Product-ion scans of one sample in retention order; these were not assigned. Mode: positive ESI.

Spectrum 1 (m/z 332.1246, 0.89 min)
133.0265 1.00; 86.0685 0.49
115.0135 0.43; 143.0954 0.33
84.0150 0.30; 72.0501 0.28
144.0426 0.25; 185.1463 0.20
102.0285 0.18; 137.0368 0.16
85.0004 0.15; 97.0013 0.15
162.0560 0.14; 116.0467 0.14
103.0116 0.14; 183.0944 0.13
201.0696 0.13; 237.0201 0.11

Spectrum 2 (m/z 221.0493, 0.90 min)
115.0141 1.00; 82.9845 0.79
151.0176 0.22; 156.9926 0.18
138.9796 0.15; 125.0006 0.12
110.9816 0.11; 100.9965 0.10
123.0665 0.08; 137.0856 0.08
144.0576 0.08; 84.0532 0.07
152.9949 0.06; 120.0575 0.06
123.0231 0.06; 119.0469 0.05
128.9961 0.05; 103.0282 0.04

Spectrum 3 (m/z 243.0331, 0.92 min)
151.0169 1.00; 155.0713 0.47
70.0354 0.30; 199.0689 0.16
152.0203 0.11; 95.0209 0.11
123.0214 0.10; 112.0606 0.10
179.0138 0.09; 98.0316 0.09
156.0589 0.08; 109.0394 0.07
84.0534 0.07; 109.0023 0.07
164.9996 0.06; 163.0175 0.06
110.0449 0.06; 85.0011 0.06

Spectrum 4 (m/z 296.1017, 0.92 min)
232.0816 1.00; 296.1011 0.80
250.0933 0.70; 278.0893 0.36
204.0846 0.32; 187.0565 0.23
215.0538 0.19; 181.0302 0.15
221.0887 0.14; 233.0665 0.13
159.0605 0.12; 205.0687 0.12
222.0966 0.11; 83.0443 0.11
207.0720 0.10; 186.0720 0.08
251.0957 0.08; 161.0384 0.07

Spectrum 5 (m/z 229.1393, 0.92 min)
70.0347 1.00; 86.0682 0.93
116.0455 0.78; 154.0650 0.62
72.0508 0.57; 84.0161 0.42
186.0034 0.25; 95.0209 0.21
165.0392 0.19; 167.9908 0.17
123.0198 0.16; 214.0731 0.12
155.0697 0.11; 127.0095 0.11
132.0752 0.10; 138.0684 0.10
196.0639 0.10; 95.0438 0.09

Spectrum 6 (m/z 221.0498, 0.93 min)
115.0147 1.00; 82.9838 0.92
123.0673 0.44; 186.0724 0.37
185.0641 0.23; 124.9991 0.23
108.0420 0.22; 107.0323 0.13
120.0569 0.12; 151.0168 0.12
144.0588 0.11; 152.9950 0.10
143.0103 0.10; 156.9941 0.09
132.0596 0.08; 202.0777 0.08
79.0249 0.08; 128.9950 0.07

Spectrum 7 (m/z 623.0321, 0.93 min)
623.0316 1.00; 540.0037 0.81
477.9857 0.28; 558.0152 0.27
475.9903 0.20; 393.9640 0.15
455.9831 0.14; 413.9702 0.10
415.9659 0.09; 541.0056 0.08
331.9444 0.08; 457.9793 0.06
351.9499 0.05; 329.9471 0.05
289.9321 0.04; 353.9474 0.04

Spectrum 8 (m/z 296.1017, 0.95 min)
232.0817 1.00; 296.1006 0.73
250.0933 0.59; 204.0853 0.34
278.0897 0.32; 187.0575 0.23
215.0549 0.16; 221.0886 0.14
159.0597 0.12; 233.0681 0.12
181.0307 0.11; 163.0182 0.09
207.0717 0.09; 83.0442 0.09
176.0869 0.09; 222.0944 0.09
205.0696 0.09; 214.0698 0.08

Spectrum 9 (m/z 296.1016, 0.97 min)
232.0816 1.00; 296.1015 0.80
250.0932 0.61; 204.0847 0.35
278.0903 0.33; 187.0573 0.23
215.0533 0.19; 233.0666 0.14
221.0884 0.14; 181.0302 0.12
205.0688 0.11; 159.0594 0.09
83.0439 0.09; 163.0178 0.09
222.0960 0.09; 207.0719 0.08
251.0964 0.08; 234.0971 0.07

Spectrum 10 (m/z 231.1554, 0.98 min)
138.0690 1.00; 86.0678 0.54
116.0463 0.37; 72.0507 0.35
84.0156 0.19; 70.0353 0.17
184.0770 0.16; 139.0717 0.13
166.0662 0.12; 100.0497 0.11
122.9831 0.10; 84.0536 0.06
110.0703 0.06; 122.0366 0.05
94.9852 0.05; 109.0046 0.04
99.0158 0.04; 87.0701 0.04

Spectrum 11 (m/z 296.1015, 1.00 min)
232.0819 1.00; 296.1013 0.77
250.0933 0.60; 204.0843 0.35
278.0892 0.34; 187.0573 0.23
215.0541 0.17; 221.0891 0.16
181.0304 0.14; 233.0788 0.14
207.0712 0.10; 205.0685 0.10
222.0959 0.09; 159.0596 0.09
163.0178 0.09; 83.0441 0.09
176.0871 0.07; 214.0686 0.07

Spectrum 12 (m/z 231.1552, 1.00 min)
138.0691 1.00; 86.0681 0.52
116.0448 0.41; 110.0714 0.24
84.0162 0.20; 184.0790 0.13
166.0671 0.12; 139.0741 0.09
70.0342 0.08; 100.0489 0.08
72.0509 0.07; 122.0377 0.07
118.0609 0.06; 168.0443 0.06
213.0876 0.06; 99.0174 0.05
154.9801 0.05; 85.0007 0.05

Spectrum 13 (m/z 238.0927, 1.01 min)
132.0573 1.00; 120.0562 0.48
105.0435 0.24; 192.0832 0.24
130.0418 0.15; 117.0325 0.13
103.0280 0.08; 133.0606 0.08
119.0481 0.08; 166.0663 0.07
121.0596 0.05; 135.0581 0.04
107.0235 0.04; 115.0138 0.04
91.0276 0.03; 131.0258 0.03
106.0483 0.02; 98.9500 0.02

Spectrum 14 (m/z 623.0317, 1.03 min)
623.0312 1.00; 540.0027 0.77
477.9849 0.30; 558.0165 0.23
475.9886 0.18; 393.9633 0.15
455.9839 0.14; 413.9714 0.10
415.9659 0.10; 541.0066 0.08
331.9448 0.07; 289.9319 0.06
351.9502 0.05; 353.9465 0.05
457.9758 0.04

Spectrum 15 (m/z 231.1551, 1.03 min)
138.0684 1.00; 116.0459 0.37
86.0681 0.19; 110.0706 0.17
184.0774 0.16; 100.0489 0.13
84.0163 0.11; 166.0649 0.09
70.0344 0.08; 114.0300 0.07
139.0734 0.07; 142.0267 0.06
99.0171 0.06; 122.0354 0.05
167.0676 0.05; 168.0474 0.05
85.0016 0.04; 94.0387 0.04

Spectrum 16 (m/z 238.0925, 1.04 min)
132.0572 1.00; 120.0564 0.68
192.0849 0.36; 105.0432 0.27
103.0284 0.22; 117.0327 0.18
130.0419 0.15; 119.0480 0.09
166.0677 0.08; 133.0587 0.08
135.0567 0.07; 91.0252 0.06
79.0240 0.06; 121.0591 0.05
115.0265 0.05; 118.0370 0.05
107.0229 0.05; 194.0779 0.05

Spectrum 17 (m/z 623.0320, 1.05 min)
623.0305 1.00; 540.0036 0.84
477.9853 0.33; 558.0155 0.26
475.9890 0.18; 393.9642 0.15
455.9843 0.15; 413.9710 0.11
415.9659 0.11; 541.0085 0.10
331.9430 0.09; 351.9514 0.06
373.9597 0.04; 291.9268 0.04

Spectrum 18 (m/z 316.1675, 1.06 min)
240.0868 1.00; 184.0935 0.83
194.0785 0.65; 168.0618 0.50
180.0620 0.28; 243.1465 0.24
316.1672 0.24; 167.0526 0.22
270.0643 0.21; 196.0930 0.19
116.0455 0.17; 181.0663 0.17
169.0630 0.15; 182.0782 0.15
222.0764 0.15; 185.0967 0.14
241.0920 0.13; 257.1149 0.12

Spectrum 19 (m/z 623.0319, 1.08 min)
623.0311 1.00; 540.0038 0.88
477.9857 0.36; 558.0145 0.27
475.9900 0.22; 393.9640 0.20
455.9830 0.17; 415.9661 0.13
413.9721 0.12; 541.0052 0.09
331.9447 0.09; 351.9518 0.08
457.9770 0.05; 289.9317 0.05
269.9247 0.05; 291.9285 0.04
395.9599 0.04; 353.9481 0.04

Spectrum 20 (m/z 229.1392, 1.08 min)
138.0687 1.00; 116.0464 0.54
84.0161 0.22; 86.0677 0.15
166.0667 0.14; 196.0905 0.12
110.0700 0.10; 100.0493 0.10
70.0349 0.09; 184.0767 0.08
99.0151 0.07; 139.0728 0.07
122.0373 0.07; 114.0303 0.06
95.0584 0.06; 136.0529 0.05
94.0371 0.05; 154.0672 0.05

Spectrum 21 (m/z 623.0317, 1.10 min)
623.0317 1.00; 540.0040 0.90
477.9850 0.35; 558.0156 0.30
475.9906 0.19; 455.9820 0.18
393.9636 0.17; 413.9705 0.12
415.9657 0.12; 331.9441 0.09
541.0052 0.09; 351.9516 0.07
289.9299 0.06; 333.9399 0.05
457.9763 0.04; 353.9506 0.04
290.9152 0.04; 291.9269 0.04

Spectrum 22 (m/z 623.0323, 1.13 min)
623.0314 1.00; 540.0047 0.90
477.9859 0.36; 558.0154 0.28
393.9626 0.18; 475.9907 0.18
455.9839 0.17; 413.9709 0.14
415.9667 0.13; 331.9431 0.12
541.0084 0.10; 351.9526 0.08
269.9241 0.05; 457.9804 0.05
287.9354 0.05; 289.9330 0.05
373.9591 0.04; 395.9599 0.04

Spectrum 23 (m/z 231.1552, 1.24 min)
72.0511 1.00; 84.0160 0.90
116.0451 0.70; 182.0624 0.41
86.0662 0.27; 136.0521 0.26
99.0181 0.18; 70.0340 0.14
122.0372 0.12; 71.0407 0.11
71.0201 0.11; 138.0735 0.09
129.0454 0.09; 85.0173 0.08
164.0482 0.08; 145.0467 0.08
87.0721 0.08; 132.0774 0.07

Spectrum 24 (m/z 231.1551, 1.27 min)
72.0504 1.00; 116.0457 0.73
84.0157 0.50; 86.0676 0.42
122.0367 0.34; 182.0651 0.30
70.0355 0.23; 99.0165 0.14
136.0510 0.13; 156.0604 0.10
164.0490 0.10; 140.9648 0.09
132.0791 0.08; 109.0776 0.07
179.0049 0.07; 117.0495 0.07
161.0090 0.06; 136.9954 0.06

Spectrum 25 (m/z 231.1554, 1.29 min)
72.0498 1.00; 84.0157 0.63
116.0459 0.42; 86.0693 0.29
122.0353 0.23; 99.0168 0.16
182.0611 0.14; 70.0353 0.14
132.0769 0.12; 136.0514 0.09
105.0436 0.07; 85.0171 0.07
161.0855 0.07; 129.0496 0.06
170.9889 0.06; 154.0029 0.05
91.0285 0.05; 113.0803 0.05

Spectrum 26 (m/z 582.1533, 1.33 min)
177.0121 1.00; 231.0284 0.92
243.0280 0.54; 421.0764 0.45
475.0927 0.20; 245.0440 0.18
235.0077 0.16; 306.0611 0.16
170.0056 0.15; 136.0177 0.15
130.0248 0.14; 178.0161 0.13
139.9911 0.13; 322.1654 0.11
288.0552 0.10; 550.1257 0.10
558.0245 0.08; 271.0114 0.07

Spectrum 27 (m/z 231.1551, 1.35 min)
72.0506 1.00; 116.0458 0.28
84.0159 0.19; 86.0684 0.16
99.0178 0.07; 132.0793 0.06
70.0319 0.05; 143.0515 0.04
129.0464 0.03; 136.0509 0.03
73.0526 0.03; 130.9809 0.03
118.0591 0.03; 182.0683 0.03
189.0493 0.02; 218.0636 0.02

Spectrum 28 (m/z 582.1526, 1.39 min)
177.0135 1.00; 231.0292 0.60
243.0309 0.35; 421.0773 0.21
475.0852 0.19; 550.1241 0.17
322.1639 0.14; 245.0464 0.12
131.0224 0.12; 139.9950 0.11
130.0269 0.10; 235.0057 0.09
306.0670 0.08; 136.0158 0.08
178.0178 0.08; 232.0338 0.07
288.0593 0.06; 318.0467 0.06

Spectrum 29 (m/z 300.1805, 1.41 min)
201.1090 1.00; 70.0348 0.66
255.1004 0.62; 253.0817 0.34
185.0549 0.32; 229.1388 0.28
167.0138 0.18; 119.0624 0.16
169.0306 0.15; 141.0801 0.15
249.0719 0.15; 187.0881 0.14
183.0837 0.14; 192.0446 0.14
233.0237 0.14; 156.9594 0.13
238.0686 0.13; 176.9878 0.13

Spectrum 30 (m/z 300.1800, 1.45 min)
201.1061 1.00; 70.0340 0.94
253.0837 0.73; 255.0966 0.59
229.1359 0.46; 174.0344 0.44
98.9478 0.38; 185.0547 0.35
141.0797 0.33; 187.0872 0.30
84.0163 0.30; 239.1196 0.30
152.0909 0.29; 116.0436 0.28
130.9821 0.25; 183.0845 0.25
156.0549 0.24; 186.0651 0.24

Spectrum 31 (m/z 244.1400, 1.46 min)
85.0006 1.00; 144.0585 0.30
201.0823 0.25; 156.0596 0.13
187.0549 0.11; 127.0158 0.08
185.0575 0.08; 86.0685 0.07
244.1404 0.07; 84.0520 0.07
129.0457 0.07; 167.9767 0.06
73.9941 0.05; 101.0323 0.05
159.0367 0.05; 116.0442 0.05
199.0662 0.05; 83.0201 0.05

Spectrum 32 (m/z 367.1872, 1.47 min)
367.1860 1.00; 136.0382 0.10
183.0530 0.06; 365.0908 0.06
120.0556 0.05; 296.1505 0.05
84.0519 0.05; 207.1429 0.04
283.0471 0.04; 157.0402 0.04
255.0340 0.04; 337.2039 0.04
140.0488 0.04; 299.1036 0.04

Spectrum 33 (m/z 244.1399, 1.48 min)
85.0003 1.00; 201.0851 0.39
144.0588 0.20; 101.0344 0.18
156.0586 0.13; 185.0615 0.11
144.0790 0.10; 98.9491 0.10
84.0517 0.10; 189.0848 0.10
202.0864 0.10; 86.0034 0.08
165.0494 0.06; 174.0590 0.05
86.0679 0.05; 127.0144 0.05
155.0714 0.05; 186.0666 0.05

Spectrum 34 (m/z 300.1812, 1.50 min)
201.1053 1.00; 70.0350 0.83
255.0991 0.83; 229.1386 0.52
253.0885 0.48; 167.0162 0.46
185.0599 0.40; 116.0451 0.39
86.0665 0.36; 183.0797 0.30
107.0231 0.28; 172.0217 0.27
135.0085 0.25; 256.1172 0.23
130.0658 0.22; 174.0379 0.21
271.0966 0.21; 254.0857 0.21

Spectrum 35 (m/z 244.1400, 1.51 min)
84.9995 1.00; 201.0828 0.30
83.0205 0.12; 144.0807 0.10
185.0621 0.09; 202.0877 0.07
156.0592 0.06; 101.0319 0.05
174.0649 0.05; 120.0589 0.04
144.0574 0.04; 84.0529 0.04
86.0039 0.04; 153.0417 0.03
188.0567 0.03; 84.0160 0.03
145.0813 0.03

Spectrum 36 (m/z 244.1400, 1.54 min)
84.9999 1.00; 201.0849 0.20
144.0814 0.08; 86.0041 0.08
185.0613 0.07; 244.1388 0.07
83.0202 0.05; 84.0528 0.05
120.0559 0.04; 86.0686 0.04
128.0470 0.03; 84.9320 0.03
91.0301 0.03; 84.0156 0.03
101.0332 0.03; 127.0512 0.02
154.0476 0.02; 202.0904 0.02

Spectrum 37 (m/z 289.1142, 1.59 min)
289.1132 1.00; 130.0406 0.11
157.0630 0.09; 175.0410 0.09
185.9910 0.07; 86.0690 0.06
148.9900 0.06; 217.0349 0.06
158.0341 0.06; 105.0456 0.05
167.0208 0.05; 126.0304 0.05
114.0296 0.05; 197.0860 0.04
189.0392 0.04; 138.9801 0.04
103.0281 0.04; 125.0472 0.04

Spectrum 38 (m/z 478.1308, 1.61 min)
478.1281 1.00; 432.1218 0.34
369.0894 0.10; 415.1013 0.09
433.1265 0.07; 351.0780 0.06
460.1158 0.06; 164.0581 0.05
247.0957 0.05; 191.0036 0.05
430.0753 0.05; 130.0624 0.05
200.1410 0.05; 341.1100 0.04
386.1320 0.04; 210.0916 0.04
476.0732 0.04; 299.0523 0.04

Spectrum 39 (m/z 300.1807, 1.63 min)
255.0992 1.00; 229.1390 0.88
130.0616 0.43; 70.0353 0.30
107.0225 0.28; 141.0810 0.26
213.0519 0.23; 185.0622 0.20
281.0868 0.16; 253.0875 0.14
84.0157 0.14; 116.0454 0.14
169.0741 0.14; 86.0673 0.13
143.0957 0.13; 167.0151 0.12
72.0511 0.12; 187.0906 0.11

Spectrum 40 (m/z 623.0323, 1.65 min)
623.0317 1.00; 540.0049 0.91
477.9855 0.29; 558.0141 0.27
475.9903 0.19; 393.9643 0.18
455.9827 0.14; 413.9722 0.11
415.9659 0.11; 331.9436 0.10
541.0065 0.08; 351.9513 0.07
478.9833 0.04; 457.9761 0.04
333.9414 0.04

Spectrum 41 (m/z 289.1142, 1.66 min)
289.1145 1.00; 157.0623 0.10
130.0415 0.07; 217.0333 0.05
287.1709 0.04; 145.0047 0.04
144.0793 0.04; 189.0364 0.03
70.0346 0.03; 175.1046 0.03
86.0685 0.03; 208.9953 0.03
135.0043 0.03; 167.0024 0.03
122.0701 0.03; 207.9885 0.03

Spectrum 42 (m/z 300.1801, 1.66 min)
255.0988 1.00; 229.1390 0.97
70.0351 0.49; 130.0623 0.39
107.0228 0.32; 141.0823 0.29
256.1019 0.21; 174.0337 0.15
86.0669 0.15; 253.0864 0.14
230.1439 0.14; 201.1094 0.13
84.0154 0.12; 72.0496 0.12
213.0522 0.11; 143.0981 0.10
254.0863 0.10; 95.0581 0.10

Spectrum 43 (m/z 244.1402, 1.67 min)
85.0002 1.00; 83.0205 0.23
156.0594 0.18; 185.0619 0.14
101.0330 0.08; 129.0467 0.07
144.0591 0.06; 144.0794 0.05
170.0389 0.04; 130.0428 0.04
86.0029 0.04; 132.0581 0.04
201.0850 0.04; 244.1400 0.03
128.0382 0.03; 184.0552 0.02

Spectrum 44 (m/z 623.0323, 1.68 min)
623.0318 1.00; 540.0032 0.81
477.9860 0.29; 558.0134 0.27
475.9897 0.16; 455.9817 0.16
393.9635 0.14; 413.9697 0.10
415.9670 0.09; 541.0065 0.09
331.9439 0.08; 351.9521 0.07
289.9321 0.05; 287.9388 0.04

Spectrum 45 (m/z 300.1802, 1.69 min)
255.0994 1.00; 229.1399 1.00
70.0345 0.72; 130.0632 0.49
141.0791 0.29; 259.0565 0.22
256.1030 0.21; 185.0599 0.19
257.1157 0.16; 107.0212 0.15
144.0557 0.15; 120.0556 0.15
230.1404 0.15; 166.0369 0.12
169.0751 0.10; 210.1062 0.10
201.1065 0.10; 187.0893 0.10

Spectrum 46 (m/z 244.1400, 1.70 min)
85.0002 1.00; 83.0206 0.17
156.0596 0.16; 185.0622 0.14
101.0331 0.08; 144.0809 0.06
129.0474 0.05; 144.0580 0.04
86.0046 0.03; 201.0851 0.03
244.1392 0.03; 170.0412 0.02

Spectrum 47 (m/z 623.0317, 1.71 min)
623.0311 1.00; 540.0030 0.87
558.0151 0.29; 477.9851 0.28
393.9636 0.17; 475.9890 0.16
455.9817 0.14; 413.9706 0.11
415.9670 0.09; 541.0073 0.09
331.9438 0.08; 351.9528 0.06
289.9322 0.05; 457.9793 0.05
353.9460 0.04

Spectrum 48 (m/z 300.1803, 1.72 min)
229.1405 1.00; 255.0974 0.65
70.0355 0.42; 86.0677 0.37
130.0624 0.30; 256.1028 0.26
141.0801 0.25; 107.0230 0.23
72.0501 0.14; 144.0530 0.13
185.0584 0.12; 98.0310 0.12
110.0459 0.11; 143.0724 0.11
166.0373 0.10; 188.0540 0.10
201.1053 0.10; 123.0573 0.09

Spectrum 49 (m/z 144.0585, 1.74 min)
144.0583 1.00; 115.0292 0.31
128.0261 0.25; 117.0337 0.15
103.0274 0.13; 91.0267 0.12
77.0084 0.11; 116.0353 0.10
127.0302 0.08; 105.0173 0.08
142.0437 0.08; 129.0337 0.07
95.0224 0.06; 126.0217 0.06
89.0115 0.03; 90.0183 0.03
118.0437 0.03; 102.0189 0.03

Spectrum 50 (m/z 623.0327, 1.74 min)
623.0317 1.00; 540.0043 0.81
477.9862 0.35; 558.0145 0.24
475.9905 0.20; 393.9641 0.16
455.9836 0.15; 415.9663 0.11
541.0066 0.09; 413.9716 0.09
331.9421 0.08; 351.9514 0.08
457.9784 0.06; 289.9314 0.06
559.0189 0.04

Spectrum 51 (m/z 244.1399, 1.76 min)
84.9998 1.00; 83.0206 0.24
185.0621 0.14; 101.0333 0.07
144.0786 0.06; 86.0053 0.05
244.1385 0.05; 156.0612 0.04
144.0610 0.04; 120.0552 0.03
164.0998 0.03; 201.0841 0.03
129.0502 0.02; 105.0447 0.02

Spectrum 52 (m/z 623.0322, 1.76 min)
623.0315 1.00; 540.0041 0.77
477.9854 0.30; 558.0146 0.26
393.9631 0.17; 475.9891 0.17
455.9817 0.15; 413.9706 0.09
541.0046 0.09; 415.9668 0.09
331.9439 0.08; 351.9528 0.07
289.9312 0.05; 457.9796 0.05
395.9590 0.04; 287.9346 0.04

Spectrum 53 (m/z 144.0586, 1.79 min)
144.0581 1.00; 115.0292 0.31
117.0327 0.21; 128.0253 0.20
142.0431 0.14; 77.0086 0.14
103.0279 0.13; 127.0295 0.11
91.0261 0.10; 116.0361 0.09
105.0195 0.07; 129.0287 0.05
102.0202 0.05; 90.0182 0.04
95.0213 0.04; 118.0389 0.03
126.0236 0.02; 89.0103 0.02

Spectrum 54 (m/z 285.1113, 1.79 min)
199.0689 1.00; 285.1117 0.20
156.0598 0.19; 182.0399 0.15
87.0155 0.11; 154.0438 0.07
200.0724 0.06; 172.0568 0.06
222.0071 0.04; 202.1018 0.03
194.0080 0.03; 120.0570 0.03
79.0254 0.02; 171.0446 0.02

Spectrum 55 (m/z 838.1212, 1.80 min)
622.0291 1.00; 217.0806 0.26
144.0587 0.17; 623.0319 0.15
218.0857 0.05; 624.0360 0.03
145.0612 0.02

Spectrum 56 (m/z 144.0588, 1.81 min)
144.0582 1.00; 115.0289 0.40
128.0264 0.31; 117.0341 0.19
103.0275 0.15; 91.0266 0.14
142.0430 0.14; 127.0303 0.12
77.0092 0.10; 116.0349 0.10
105.0185 0.08; 95.0221 0.07
129.0286 0.05; 102.0226 0.04
118.0408 0.04; 90.0181 0.03
126.0215 0.03; 89.0109 0.03

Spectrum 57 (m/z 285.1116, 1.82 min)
199.0693 1.00; 156.0588 0.20
285.1129 0.16; 182.0407 0.14
172.0575 0.09; 87.0162 0.07
200.0702 0.07; 154.0443 0.07
183.0434 0.04; 185.0802 0.03
142.1006 0.03; 144.0593 0.03
110.0454 0.03; 167.9755 0.02
107.0247 0.02; 162.0697 0.02

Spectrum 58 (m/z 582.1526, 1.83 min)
177.0136 1.00; 231.0283 0.37
243.0273 0.30; 421.0777 0.24
130.0269 0.18; 235.0053 0.15
245.0466 0.13; 475.0892 0.12
217.0802 0.11; 144.0593 0.10
306.0593 0.09; 288.0524 0.09
340.1723 0.08; 139.9935 0.08
271.0077 0.08; 136.0163 0.08
170.0108 0.07; 131.0220 0.07

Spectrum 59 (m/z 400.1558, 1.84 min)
268.1063 1.00; 269.1101 0.20
144.0579 0.19; 250.0947 0.11
217.0820 0.08; 156.0587 0.05
133.0421 0.04; 400.1534 0.03
229.0828 0.03; 183.0732 0.03
136.0386 0.03; 251.0956 0.02

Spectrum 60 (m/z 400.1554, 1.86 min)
268.1061 1.00; 269.1081 0.15
250.0946 0.10; 144.0573 0.08
133.0425 0.04; 136.0392 0.03
217.0802 0.03; 251.0962 0.03
156.0589 0.03; 229.0819 0.03
400.1559 0.02

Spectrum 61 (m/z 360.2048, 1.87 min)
144.0790 1.00; 86.0681 0.64
171.1284 0.59; 144.0427 0.58
162.0557 0.58; 72.0499 0.36
199.1630 0.30; 261.1294 0.22
102.0283 0.20; 187.1234 0.19
200.1265 0.18; 84.0520 0.15
145.0806 0.12; 116.0451 0.12
84.0156 0.11; 171.0354 0.11
128.0454 0.11; 129.0788 0.11

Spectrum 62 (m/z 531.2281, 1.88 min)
131.0581 1.00; 127.0153 0.38
275.1113 0.38; 531.2267 0.27
257.0996 0.27; 149.0699 0.19
86.0311 0.17; 405.1910 0.16
114.0295 0.13; 99.0172 0.12
387.1821 0.10; 116.0448 0.07
294.0473 0.06; 258.1047 0.05
372.1702 0.05; 226.1026 0.05
157.0387 0.05; 212.0771 0.05

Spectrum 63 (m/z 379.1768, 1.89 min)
112.0615 1.00; 70.0351 0.94
136.0377 0.57; 144.0435 0.12
110.0453 0.10; 86.0683 0.08
120.0548 0.08; 162.0582 0.08
71.0389 0.07; 275.0391 0.07
163.0579 0.06; 268.0927 0.06
188.0760 0.06; 201.1096 0.05
161.0703 0.05; 161.0368 0.04
310.0901 0.04; 242.0491 0.04

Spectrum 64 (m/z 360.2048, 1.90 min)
162.0557 1.00; 171.1291 0.67
144.0802 0.58; 72.0504 0.52
144.0433 0.43; 86.0675 0.41
261.1303 0.21; 163.0587 0.18
116.0462 0.14; 199.1282 0.14
102.0293 0.14; 84.0152 0.12
259.1153 0.11; 172.1334 0.11
167.0982 0.10; 299.0926 0.10
129.0786 0.09; 168.0803 0.09

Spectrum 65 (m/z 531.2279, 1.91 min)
131.0578 1.00; 275.1120 0.37
257.0991 0.33; 127.0157 0.33
531.2267 0.23; 86.0311 0.16
149.0711 0.16; 405.1915 0.15
114.0308 0.11; 99.0155 0.09
387.1822 0.09; 113.0477 0.06
212.0772 0.06; 276.1140 0.05
513.1148 0.05; 239.0873 0.05
116.0453 0.05; 128.0226 0.04

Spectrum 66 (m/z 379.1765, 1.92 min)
112.0612 1.00; 70.0346 0.93
136.0390 0.47; 268.0904 0.10
188.0749 0.09; 113.0640 0.05
71.0386 0.05; 95.0335 0.05
137.0423 0.04; 120.0572 0.04
379.1780 0.03; 144.0448 0.03
162.0545 0.02

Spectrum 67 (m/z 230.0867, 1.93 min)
99.0168 1.00; 127.0154 0.65
86.0316 0.19; 109.0021 0.19
116.0457 0.16; 71.0174 0.14
81.0066 0.14; 84.0169 0.12
72.0490 0.09; 85.0374 0.08
84.0509 0.07; 107.0267 0.07
97.0598 0.06; 106.0372 0.06
144.0769 0.06; 100.0107 0.06
107.0581 0.05; 87.0357 0.05

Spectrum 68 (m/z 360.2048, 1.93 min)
162.0555 1.00; 171.1286 0.71
144.0437 0.49; 72.0508 0.43
86.0677 0.24; 259.1141 0.24
144.0798 0.21; 102.0286 0.17
261.1303 0.14; 116.0448 0.13
199.1266 0.12; 84.0144 0.09
163.0539 0.08; 199.1625 0.07
70.0351 0.06; 181.0796 0.05
174.0605 0.05; 215.1272 0.05

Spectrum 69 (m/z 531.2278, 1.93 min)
131.0583 1.00; 127.0145 0.33
275.1108 0.28; 257.1003 0.28
531.2297 0.19; 149.0714 0.17
405.1931 0.16; 99.0181 0.14
86.0317 0.12; 114.0310 0.12
387.1760 0.10; 113.0467 0.08
324.1771 0.06; 258.1035 0.06
132.0423 0.06; 276.1124 0.05
116.0473 0.04; 243.1289 0.04

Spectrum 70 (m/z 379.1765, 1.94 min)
70.0345 1.00; 112.0617 0.90
136.0390 0.39; 188.0751 0.07
268.0914 0.06; 71.0372 0.05
113.0632 0.05; 120.0562 0.04
137.0406 0.04; 95.0336 0.02

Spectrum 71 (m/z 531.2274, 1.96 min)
131.0582 1.00; 257.0992 0.37
127.0162 0.30; 275.1123 0.27
531.2255 0.24; 114.0300 0.22
86.0313 0.21; 149.0710 0.19
405.1920 0.15; 99.0163 0.09
244.1149 0.08; 231.0819 0.06
387.1804 0.06; 171.1279 0.05
258.1016 0.05; 132.0603 0.05
112.0641 0.05; 243.1300 0.05

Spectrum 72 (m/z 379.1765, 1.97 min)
112.0616 1.00; 70.0345 0.94
136.0388 0.44; 188.0751 0.10
113.0640 0.06; 268.0915 0.06
71.0377 0.06; 379.1756 0.03
137.0419 0.03

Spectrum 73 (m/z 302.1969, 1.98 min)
72.0507 1.00; 171.1303 0.66
203.1211 0.20; 104.0443 0.10
86.0684 0.10; 172.1363 0.08
70.0340 0.06; 126.0336 0.06
119.0607 0.06; 182.9919 0.05
166.0725 0.05; 114.0299 0.04
73.0548 0.04; 185.1457 0.04
242.0785 0.04; 124.0236 0.04
115.0266 0.04

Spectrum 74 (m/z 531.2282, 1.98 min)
131.0581 1.00; 127.0156 0.43
257.1003 0.31; 114.0290 0.24
275.1094 0.22; 149.0702 0.21
531.2277 0.20; 86.0318 0.17
99.0183 0.13; 231.0865 0.11
387.1846 0.10; 405.1931 0.09
223.0813 0.09; 239.0435 0.07
132.0612 0.07; 144.0439 0.06
324.1839 0.06; 257.0581 0.06

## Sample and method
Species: Fistulina hepatica
Mass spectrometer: impact HD
Study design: Wild mushroom fruiting bodies collected at a regional mushroom festival were profiled by untargeted LC-MS/MS to catalogue their metabolites. Samples are many different species with no treatment groups; blanks and QC runs are included.
Material: mushroom fruiting body tissue
Setting: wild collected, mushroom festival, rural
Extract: methanol
Title: Mount Pisgah Mushrooms 2019 Samples
